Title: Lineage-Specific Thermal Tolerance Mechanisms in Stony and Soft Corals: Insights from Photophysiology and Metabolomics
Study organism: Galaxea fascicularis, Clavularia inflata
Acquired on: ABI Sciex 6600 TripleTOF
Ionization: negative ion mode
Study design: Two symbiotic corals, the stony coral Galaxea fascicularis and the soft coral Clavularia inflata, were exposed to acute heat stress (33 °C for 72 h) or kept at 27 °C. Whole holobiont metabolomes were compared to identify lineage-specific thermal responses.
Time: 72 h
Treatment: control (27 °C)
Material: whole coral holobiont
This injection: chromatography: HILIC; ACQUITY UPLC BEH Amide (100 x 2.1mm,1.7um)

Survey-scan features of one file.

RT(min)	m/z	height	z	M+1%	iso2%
10.15	109.041	2.6e6	-	-	-
10.15	136.023	6.9e5	-	-	-
10.16	126.970	9.5e6	-	-	-
10.16	82.041	5.2e6	-	-	-
10.16	105.046	3.2e6	-	-	-
10.16	120.031	5.7e5	-	-	-
10.18	86.025	2.2e6	-	-	-
10.18	80.033	6.3e5	-	-	-
10.19	82.030	4.3e6	-	-	-
10.19	112.015	4.1e6	-	-	-
10.19	109.041	2.9e6	-	-	-
10.19	336.899	1.3e6	-	-	-
10.20	105.046	3.4e6	-	-	-
10.20	96.057	1.4e6	-	-	-
10.22	135.020	1.0e7	-	-	-
10.22	109.004	3.7e6	-	-	-
10.22	272.883	7.0e5	-	-	-
10.22	93.046	6.2e5	-	-	-
10.25	258.921	2.2e6	-	-	-
10.25	276.932	1.2e6	-	-	-
10.26	82.041	5.0e6	-	-	-
10.26	339.927	7.5e5	-	-	-
10.27	93.009	1.1e7	-	-	-
10.27	99.020	9.4e6	-	-	-
10.27	109.004	4.2e6	-	-	-
10.27	122.000	3.9e6	-	-	-
10.27	112.015	3.7e6	-	-	-
10.27	122.036	2.7e6	-	-	-
10.27	110.000	2.2e6	-	-	-
10.28	94.981	9.6e6	-	-	-
10.28	94.005	1.4e6	-	-	-
10.28	94.030	6.3e5	-	-	-
10.29	76.970	3.2e6	-	-	-
10.30	109.041	2.6e6	-	-	-
10.31	81.046	9.5e5	-	-	-
10.34	121.004	2.6e6	-	-	-
10.35	122.000	5.2e6	-	-	-
10.36	103.015	5.9e6	-	-	-
10.37	106.041	1.1e7	-	-	-
10.37	86.000	3.1e6	-	-	-
